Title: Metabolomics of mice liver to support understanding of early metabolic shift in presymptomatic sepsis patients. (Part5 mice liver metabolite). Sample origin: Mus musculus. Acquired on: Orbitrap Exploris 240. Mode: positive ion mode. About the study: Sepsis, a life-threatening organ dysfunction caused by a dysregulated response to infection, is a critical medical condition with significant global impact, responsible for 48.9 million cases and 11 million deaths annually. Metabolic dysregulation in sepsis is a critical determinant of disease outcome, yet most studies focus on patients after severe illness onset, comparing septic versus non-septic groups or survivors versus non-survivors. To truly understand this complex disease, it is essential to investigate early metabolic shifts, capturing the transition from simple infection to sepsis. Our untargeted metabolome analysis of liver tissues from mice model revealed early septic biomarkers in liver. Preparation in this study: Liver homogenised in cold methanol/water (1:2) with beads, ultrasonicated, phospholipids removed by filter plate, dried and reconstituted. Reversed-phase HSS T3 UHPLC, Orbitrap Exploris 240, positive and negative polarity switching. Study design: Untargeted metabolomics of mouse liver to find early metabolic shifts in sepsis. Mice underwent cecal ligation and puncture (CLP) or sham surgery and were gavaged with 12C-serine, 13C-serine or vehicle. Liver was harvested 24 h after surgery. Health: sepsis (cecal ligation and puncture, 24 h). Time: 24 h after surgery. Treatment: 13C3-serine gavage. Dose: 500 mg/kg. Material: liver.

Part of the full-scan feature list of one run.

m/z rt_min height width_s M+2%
179.107 7.99 3.3e5 3 -
205.159 7.99 3.0e5 3 -
187.148 7.99 2.8e5 3 -
382.296 7.99 2.5e5 3 -
107.086 7.99 1.6e5 12 -
71.086 7.99 1.4e5 5 -
427.317 8.00 2.9e5 3 -
228.269 8.02 6.9e5 3 -
384.274 8.02 3.7e5 5 -
285.206 8.02 3.3e5 4 -
181.122 8.02 3.1e5 4 -
213.148 8.02 2.9e5 9 -
759.573 8.02 2.8e5 47 -
267.195 8.02 2.6e5 17 -
213.185 8.02 2.3e5 14 -
339.214 8.02 2.1e5 3 -
227.128 8.02 1.6e5 4 -
295.190 8.03 4.4e5 5 -
369.384 8.03 2.8e5 16 -
279.232 8.03 2.0e5 4 -
116.071 8.03 1.2e5 6 -
299.062 8.04 3.0e5 9 -
297.242 8.04 2.3e5 3 -
376.298 8.05 5.6e5 22 -
198.185 8.05 3.8e5 3 -
288.290 8.06 9.0e5 7 -
227.201 8.07 7.0e5 3 -
319.175 8.07 3.9e5 3 -
782.570 8.07 3.3e5 18 -
223.169 8.07 2.8e5 16 -
210.185 8.07 2.6e5 3 -
217.106 8.07 1.6e5 44 -
381.298 8.08 8.2e5 15 -
184.170 8.08 4.3e5 3 -
173.154 8.08 3.3e5 5 -
271.188 8.08 2.8e5 4 -
119.085 8.08 2.8e5 3 -
251.173 8.08 2.2e5 3 -
255.158 8.08 2.1e5 10 -
215.164 8.08 1.4e5 5 -
278.888 8.08 1.4e5 47 -
371.315 8.08 1.4e5 5 -
117.091 8.08 1.3e5 12 -
219.138 8.09 5.9e5 4 -
616.177 8.09 5.4e5 3 -
254.211 8.09 4.4e5 3 -
115.112 8.09 2.7e5 4 -
341.305 8.09 2.2e5 12 -
185.154 8.09 1.2e5 7 -
258.279 8.11 2.2e5 3 -
169.122 8.11 1.2e5 11 -
165.091 8.11 1.1e5 10 -
230.248 8.12 7.2e5 3 -
214.253 8.12 4.8e5 3 -
283.188 8.12 2.7e5 3 -
217.122 8.12 2.6e5 5 -
225.185 8.12 1.4e5 16 -
331.217 8.13 3.2e5 4 -
243.195 8.13 2.5e5 6 -
175.148 8.13 1.9e5 5 -
377.301 8.13 1.7e5 16 -
226.141 8.13 1.6e5 45 -
129.055 8.14 7.8e5 3 -
189.112 8.14 7.0e5 3 -
706.328 8.14 4.5e5 3 -
253.180 8.14 3.9e5 7 -
143.070 8.14 3.4e5 3 -
111.044 8.14 2.6e5 3 -
251.163 8.14 1.4e5 9 -
153.091 8.14 1.4e5 9 -
141.091 8.14 1.3e5 10 -
85.065 8.14 1.3e5 12 -
177.993 8.14 1.2e5 8 -
249.146 8.15 8.1e5 3 -
177.127 8.15 4.1e5 5 -
135.117 8.15 3.6e5 4 -
153.127 8.15 3.4e5 3 -
253.141 8.15 3.3e5 3 -
149.132 8.15 2.9e5 3 -
200.237 8.15 2.8e5 3 -
244.191 8.15 2.0e5 5 -
221.190 8.15 1.7e5 3 -
181.122 8.15 1.3e5 40 -
115.075 8.15 1.1e5 17 -
277.180 8.16 1.0e6 3 -
290.269 8.16 1.0e6 3 -
310.235 8.16 6.9e5 3 -
135.080 8.16 4.1e5 3 -
294.206 8.16 3.7e5 3 -
149.060 8.16 3.0e5 3 -
239.200 8.16 2.7e5 5 -
219.174 8.16 2.4e5 13 -
83.060 8.16 1.5e5 43 -
113.096 8.16 1.0e5 4 -
197.190 8.17 1.3e5 3 -
387.193 8.18 2.8e5 3 -
182.009 8.18 2.2e5 3 -
371.315 8.20 1.3e5 3 -
97.101 8.20 1.1e5 5 -
146.081 8.20 1.0e5 8 -
252.172 8.21 2.5e5 3 -
356.186 8.21 2.4e5 5 -
267.925 8.21 2.0e5 51 -
363.099 8.21 1.6e5 4 -
269.211 8.21 1.6e5 9 -
311.128 8.23 5.3e5 3 -
223.075 8.23 3.1e5 3 -
217.162 8.23 1.8e5 9 -
230.248 8.24 4.9e5 3 -
217.068 8.24 1.2e5 9 -
177.055 8.25 7.8e5 3 -
667.916 8.25 5.4e5 3 -
251.128 8.25 4.7e5 3 -
163.039 8.25 3.9e5 7 -
129.127 8.25 2.8e5 3 -
176.972 8.25 1.4e5 44 -
378.813 8.25 1.0e5 14 -
84.044 8.25 8.8e4 7 -
239.162 8.26 9.0e5 4 -
263.081 8.26 5.2e5 4 -
685.436 8.26 2.1e5 36 -
200.173 8.26 1.2e5 35 -
236.072 8.26 1.2e5 11 -
125.096 8.26 9.9e4 4 -
111.117 8.27 9.8e5 5 -
304.300 8.27 7.7e5 3 -
229.143 8.27 5.3e5 3 -
342.170 8.27 2.9e5 3 -
343.209 8.27 2.7e5 3 -
173.078 8.27 2.0e5 47 -
100.112 8.27 1.3e5 39 -
183.078 8.27 1.2e5 40 -
123.092 8.27 1.2e5 7 -
469.296 8.28 1.0e6 3 -
315.093 8.28 1.0e6 3 -
337.075 8.28 9.4e5 3 -
299.062 8.28 7.6e5 3 -
224.063 8.28 6.8e5 3 -
332.120 8.28 6.3e5 3 -
298.082 8.28 5.3e5 3 -
430.888 8.28 5.3e5 3 -
225.061 8.28 5.2e5 3 -
432.885 8.28 4.1e5 3 -
452.871 8.28 3.0e5 3 -
428.891 8.28 2.8e5 3 -
243.195 8.28 2.3e5 10 -
102.091 8.28 1.3e5 34 -
447.283 8.29 8.1e5 3 -
268.227 8.29 6.8e5 4 -
744.453 8.29 6.2e5 3 -
288.253 8.29 3.6e5 3 -
290.209 8.29 2.2e5 5 -
207.174 8.30 1.1e5 12 -
131.961 8.30 1.0e5 9 -
711.440 8.31 2.5e5 4 -
325.201 8.32 5.5e5 3 -
689.427 8.32 5.2e5 4 -
185.154 8.32 4.4e5 3 -
167.143 8.32 3.3e5 3 -
236.907 8.32 2.9e5 72 -
567.364 8.32 1.6e5 3 -
84.081 8.32 1.2e5 11 -
115.039 8.32 1.1e5 3 -
282.883 8.32 1.0e5 30 -
667.414 8.34 9.0e5 3 -
267.157 8.34 2.4e5 4 -
149.132 8.34 1.9e5 5 -
322.952 8.34 1.0e5 8 -
366.865 8.34 1.0e5 5 -
315.289 8.34 9.6e4 5 -
74.096 8.35 9.6e5 331 -
191.179 8.35 9.5e5 4 -
249.183 8.35 8.5e5 4 -
135.117 8.35 4.5e5 4 -
153.127 8.35 3.6e5 4 -
245.100 8.35 2.0e5 78 -
121.101 8.35 1.8e5 14 -
107.085 8.35 1.7e5 24 -
97.065 8.35 1.6e5 7 -
244.227 8.35 1.4e5 3 -
310.201 8.36 6.3e5 3 -
682.290 8.36 5.7e5 61 -
337.271 8.36 3.6e5 12 -
237.185 8.36 2.8e5 8 -
226.951 8.36 2.1e5 52 -
288.922 8.36 1.6e5 39 -
215.093 8.36 1.3e5 15 -
227.128 8.36 1.2e5 39 -
413.266 8.36 1.1e5 29 -
294.206 8.37 1.1e6 3 -
876.532 8.37 7.3e5 3 -
221.117 8.37 4.5e5 4 -
920.558 8.37 4.2e5 3 -
272.258 8.37 3.4e5 4 -
460.781 8.37 2.5e5 13 -
416.756 8.37 2.3e5 3 -
450.825 8.37 1.5e5 43 -
295.226 8.37 1.2e5 5 -
252.997 8.37 1.1e5 9 -
228.232 8.37 1.1e5 6 -
